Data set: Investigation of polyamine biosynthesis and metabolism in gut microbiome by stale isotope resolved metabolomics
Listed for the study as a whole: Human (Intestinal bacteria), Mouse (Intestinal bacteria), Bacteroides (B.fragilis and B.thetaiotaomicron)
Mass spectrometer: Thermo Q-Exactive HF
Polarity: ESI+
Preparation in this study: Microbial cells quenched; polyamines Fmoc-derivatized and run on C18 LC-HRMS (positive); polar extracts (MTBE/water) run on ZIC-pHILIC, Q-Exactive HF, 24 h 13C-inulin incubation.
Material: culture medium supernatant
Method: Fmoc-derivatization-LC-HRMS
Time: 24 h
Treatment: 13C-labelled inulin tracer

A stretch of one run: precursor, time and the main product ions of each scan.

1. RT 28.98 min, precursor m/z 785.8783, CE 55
209.9273 ... 100%
397.0816 ... 100%
666.6184 ... 93%
430.4651 ... 89%
450.9479 ... 89%
533.3936 ... 88%
420.3532 ... 85%
589.9358 ... 85%
204.0870 ... 85%
493.2942 ... 83%

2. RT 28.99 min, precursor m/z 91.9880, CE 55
91.9872 ... 100%
62.5879 ... 90%
72.9780 ... 80%
75.1851 ... 78%
50.1158 ... 76%
59.0279 ... 76%
56.1869 ... 71%

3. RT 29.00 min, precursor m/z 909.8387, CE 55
861.1080 ... 100%
652.7794 ... 93%
306.9188 ... 90%
161.5730 ... 83%
76.1794 ... 75%
77.1398 ... 68%

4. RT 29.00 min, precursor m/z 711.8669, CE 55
647.6675 ... 100%
105.0691 ... 93%
224.0153 ... 93%
209.2457 ... 89%
234.0398 ... 88%
145.8353 ... 85%
276.7678 ... 81%
73.0626 ... 73%

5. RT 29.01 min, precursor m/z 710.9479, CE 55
250.6010 ... 100%
206.8897 ... 93%
78.5501 ... 83%
91.9895 ... 82%
55.1753 ... 70%

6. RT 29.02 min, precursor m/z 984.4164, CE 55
572.2032 ... 100%
600.6492 ... 83%
106.0757 ... 73%
103.9155 ... 72%
72.9365 ... 61%

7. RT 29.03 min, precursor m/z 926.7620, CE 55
356.0724 ... 100%
343.3448 ... 88%
128.9760 ... 86%
150.1817 ... 77%

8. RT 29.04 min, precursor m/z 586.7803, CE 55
278.8265 ... 100%
252.3440 ... 97%
89.8911 ... 93%
121.2739 ... 92%
78.8554 ... 84%
95.7293 ... 83%
88.8527 ... 77%
63.4235 ... 69%
55.0221 ... 65%

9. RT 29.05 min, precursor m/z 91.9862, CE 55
55.7052 ... 100%
53.2095 ... 98%

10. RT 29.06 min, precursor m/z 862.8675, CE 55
436.7716 ... 100%
503.0359 ... 100%
180.1671 ... 90%
184.8415 ... 88%

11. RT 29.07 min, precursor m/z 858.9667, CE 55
628.8879 ... 100%
223.4029 ... 93%
517.2166 ... 89%
60.1872 ... 71%
64.7078 ... 69%

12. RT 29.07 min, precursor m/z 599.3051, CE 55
189.8966 ... 100%
452.7611 ... 92%
200.2085 ... 89%
66.9120 ... 83%
66.9164 ... 83%

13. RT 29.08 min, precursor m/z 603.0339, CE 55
514.1082 ... 100%
66.0508 ... 93%
245.3082 ... 88%
181.8535 ... 88%
56.9961 ... 70%

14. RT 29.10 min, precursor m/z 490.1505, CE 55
162.2000 ... 100%
71.4318 ... 96%
59.2053 ... 93%
59.4355 ... 82%
63.8467 ... 82%
52.0790 ... 80%
51.1672 ... 80%

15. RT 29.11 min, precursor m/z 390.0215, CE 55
358.2538 ... 100%
177.1036 ... 92%
174.1038 ... 92%
70.9502 ... 90%
226.7370 ... 86%

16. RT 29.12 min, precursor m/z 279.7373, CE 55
229.1625 ... 100%
255.9560 ... 93%
63.0579 ... 89%
78.0965 ... 84%

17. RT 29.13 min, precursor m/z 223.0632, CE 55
107.3731 ... 100%
61.5885 ... 93%
64.3778 ... 83%
75.3764 ... 81%
59.4058 ... 76%

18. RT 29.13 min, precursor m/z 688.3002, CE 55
412.4609 ... 100%
108.4027 ... 88%
112.4047 ... 87%
148.2065 ... 82%
656.7223 ... 81%
161.5357 ... 79%
109.8981 ... 66%

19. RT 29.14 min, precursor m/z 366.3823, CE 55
63.2240 ... 100%
73.8691 ... 95%
85.3649 ... 87%
88.4506 ... 82%
51.3973 ... 80%
51.2662 ... 78%

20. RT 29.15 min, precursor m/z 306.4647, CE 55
52.8134 ... 100%
58.8770 ... 91%
53.2169 ... 82%
62.3690 ... 81%
57.4995 ... 72%

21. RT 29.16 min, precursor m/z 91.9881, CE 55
65.9011 ... 100%
64.0892 ... 99%

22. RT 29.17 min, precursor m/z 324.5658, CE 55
156.8283 ... 100%
95.9417 ... 80%
167.9914 ... 80%
107.0471 ... 71%

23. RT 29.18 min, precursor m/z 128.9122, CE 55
105.8635 ... 100%
63.0348 ... 99%
60.0759 ... 92%
57.9708 ... 91%

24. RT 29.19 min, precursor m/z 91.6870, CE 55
83.3896 ... 100%

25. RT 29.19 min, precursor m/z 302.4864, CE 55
287.3585 ... 100%
56.5930 ... 96%
140.4967 ... 86%
104.4530 ... 85%
62.2951 ... 85%
83.9489 ... 85%
85.6823 ... 78%
52.4489 ... 76%
69.7688 ... 70%

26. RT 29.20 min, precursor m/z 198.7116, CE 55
164.7513 ... 100%
170.9197 ... 90%
196.5284 ... 84%
185.2399 ... 80%
74.2823 ... 74%
72.8555 ... 70%

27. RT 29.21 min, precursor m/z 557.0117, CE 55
335.6830 ... 100%
135.5873 ... 85%
420.0613 ... 85%
114.5450 ... 81%
356.6251 ... 79%
190.3578 ... 78%
236.1705 ... 77%
72.8370 ... 72%
60.7235 ... 69%
57.7318 ... 64%

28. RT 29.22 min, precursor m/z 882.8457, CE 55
239.3157 ... 100%
404.2676 ... 89%
92.3907 ... 88%
74.4610 ... 84%
122.8840 ... 84%
76.3335 ... 78%
61.9492 ... 73%
107.4146 ... 69%

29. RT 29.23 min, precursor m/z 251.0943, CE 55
127.9215 ... 100%
147.9739 ... 99%
165.8488 ... 96%
112.9816 ... 95%

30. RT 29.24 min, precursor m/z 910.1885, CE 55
714.2258 ... 100%
746.0519 ... 99%
210.4984 ... 96%
137.2392 ... 94%
68.7498 ... 87%
131.5953 ... 85%
157.5922 ... 82%
73.5213 ... 79%
65.2740 ... 76%

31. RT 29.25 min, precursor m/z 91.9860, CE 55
56.8081 ... 100%
55.3332 ... 99%
59.5026 ... 95%
85.7969 ... 94%
66.7649 ... 92%
81.2597 ... 90%
74.6254 ... 87%

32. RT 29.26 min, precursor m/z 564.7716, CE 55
543.9587 ... 100%
461.6633 ... 98%
85.0805 ... 76%
168.1051 ... 75%
185.0203 ... 74%
79.1126 ... 73%
442.1614 ... 71%
278.9779 ... 68%
127.0459 ... 66%

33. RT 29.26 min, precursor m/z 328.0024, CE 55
110.3754 ... 100%
313.7990 ... 88%
202.6682 ... 85%
107.6972 ... 84%
91.5432 ... 83%
143.5149 ... 77%
164.4314 ... 77%
100.0602 ... 76%
69.0118 ... 71%
61.4517 ... 71%

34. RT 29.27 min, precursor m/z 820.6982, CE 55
86.4302 ... 100%
114.9597 ... 80%
774.7639 ... 77%
239.3836 ... 76%
132.6870 ... 74%
128.3058 ... 73%
326.4522 ... 73%
104.9326 ... 67%
63.0997 ... 64%
65.6017 ... 61%

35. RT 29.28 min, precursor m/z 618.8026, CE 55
346.1115 ... 100%
90.0171 ... 92%
131.9533 ... 85%
63.0562 ... 80%

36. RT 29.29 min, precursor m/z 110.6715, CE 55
86.1936 ... 100%
55.1555 ... 93%

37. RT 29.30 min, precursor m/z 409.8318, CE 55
106.0419 ... 100%
145.9579 ... 99%
110.1136 ... 98%
96.8999 ... 93%
63.0429 ... 89%

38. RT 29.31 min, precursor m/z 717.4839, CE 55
182.1825 ... 100%
696.8369 ... 95%
89.1035 ... 68%
51.9492 ... 68%
53.9664 ... 63%

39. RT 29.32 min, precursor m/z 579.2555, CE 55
533.4008 ... 100%
204.8508 ... 86%
410.6981 ... 83%
182.1463 ... 83%
395.1761 ... 82%

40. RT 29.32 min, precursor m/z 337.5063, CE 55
155.6850 ... 100%
191.0349 ... 99%
223.7708 ... 97%
98.2364 ... 88%
163.6841 ... 85%
70.2666 ... 73%

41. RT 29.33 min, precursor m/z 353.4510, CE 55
77.3000 ... 100%
107.9272 ... 99%
259.2363 ... 94%
313.4912 ... 85%
115.5197 ... 83%
74.6580 ... 81%
50.7859 ... 80%
77.2654 ... 71%
63.5501 ... 67%

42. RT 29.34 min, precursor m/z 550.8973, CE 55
431.2389 ... 100%
295.7743 ... 81%
525.9763 ... 80%
55.0306 ... 72%

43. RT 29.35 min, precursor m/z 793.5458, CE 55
554.4080 ... 100%
395.2562 ... 98%
124.1399 ... 85%
125.9716 ... 83%
69.9177 ... 73%

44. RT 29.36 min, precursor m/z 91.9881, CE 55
81.3370 ... 100%
60.7811 ... 94%
85.9591 ... 85%
67.1502 ... 79%
60.7093 ... 79%

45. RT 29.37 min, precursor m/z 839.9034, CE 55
193.5137 ... 100%
134.3809 ... 91%
141.4859 ... 90%
270.1545 ... 85%
83.4694 ... 84%
76.4753 ... 78%
86.8396 ... 74%

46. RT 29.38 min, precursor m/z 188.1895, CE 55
66.5522 ... 100%
117.7509 ... 94%
124.3260 ... 93%
81.0456 ... 88%
104.3071 ... 87%
129.6105 ... 85%
68.5192 ... 82%
119.1797 ... 81%
70.9197 ... 76%
85.7856 ... 74%

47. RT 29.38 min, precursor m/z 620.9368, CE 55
559.1456 ... 100%
235.2363 ... 93%
325.5762 ... 89%
116.5547 ... 85%
450.3253 ... 85%
132.2112 ... 84%
76.2075 ... 76%
97.2285 ... 73%
61.6850 ... 69%

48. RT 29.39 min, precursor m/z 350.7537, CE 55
180.4515 ... 100%
107.1949 ... 100%
76.4614 ... 99%
194.1749 ... 91%
80.2670 ... 90%
61.7522 ... 88%
120.1380 ... 86%

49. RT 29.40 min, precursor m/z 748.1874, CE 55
419.9577 ... 100%
695.2128 ... 92%
204.7975 ... 92%
161.8696 ... 88%
270.7188 ... 80%

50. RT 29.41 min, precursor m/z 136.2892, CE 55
90.5333 ... 100%
93.1111 ... 99%
75.8335 ... 92%
99.7444 ... 92%
65.6114 ... 87%
79.8457 ... 84%
98.0869 ... 82%

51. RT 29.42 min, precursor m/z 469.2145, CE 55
306.2377 ... 100%
138.9569 ... 97%
132.1642 ... 91%
122.8396 ... 87%
385.0048 ... 86%
59.0623 ... 83%
153.8456 ... 83%
50.9584 ... 75%

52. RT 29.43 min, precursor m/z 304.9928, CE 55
187.4656 ... 100%
90.7456 ... 87%
280.4995 ... 86%
55.6571 ... 80%
79.9419 ... 79%
90.8372 ... 76%
68.8504 ... 71%

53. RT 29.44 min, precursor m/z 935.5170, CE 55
193.0141 ... 100%
599.0124 ... 100%
176.2083 ... 95%
137.9561 ... 94%
283.1328 ... 94%
780.3234 ... 91%
301.8540 ... 90%
657.4916 ... 88%
154.0138 ... 85%
98.8872 ... 84%

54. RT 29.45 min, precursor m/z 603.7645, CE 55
90.4103 ... 100%
81.3807 ... 88%
270.1690 ... 88%
175.4254 ... 85%
461.1950 ... 81%
63.7074 ... 72%
92.4246 ... 71%
66.5971 ... 69%
77.7475 ... 67%

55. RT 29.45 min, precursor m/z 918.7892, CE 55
516.8576 ... 100%
150.7086 ... 85%
537.6873 ... 81%
156.0078 ... 80%
112.7033 ... 78%
68.3064 ... 76%

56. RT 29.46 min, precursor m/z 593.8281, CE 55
161.5476 ... 100%
110.5283 ... 99%
129.6801 ... 99%
301.1924 ... 94%
127.3181 ... 92%
54.1349 ... 79%

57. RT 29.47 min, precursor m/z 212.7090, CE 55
81.5701 ... 100%
99.2604 ... 100%
132.6833 ... 93%
116.7470 ... 91%
56.0520 ... 87%
79.7728 ... 84%
61.2525 ... 79%
63.4622 ... 78%
77.7664 ... 76%
64.6793 ... 76%

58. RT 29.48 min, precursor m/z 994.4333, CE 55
207.1802 ... 100%
258.7620 ... 96%
502.8831 ... 95%
891.0317 ... 93%
182.9807 ... 91%
310.7243 ... 83%

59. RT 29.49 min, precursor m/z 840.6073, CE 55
766.4692 ... 100%
579.7552 ... 95%
429.7887 ... 90%
115.0194 ... 82%
166.9167 ... 80%

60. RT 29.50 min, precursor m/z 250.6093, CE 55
121.8092 ... 100%
155.6091 ... 95%
98.1957 ... 89%
50.2790 ... 87%
56.3868 ... 87%
75.7784 ... 82%
54.0608 ... 75%
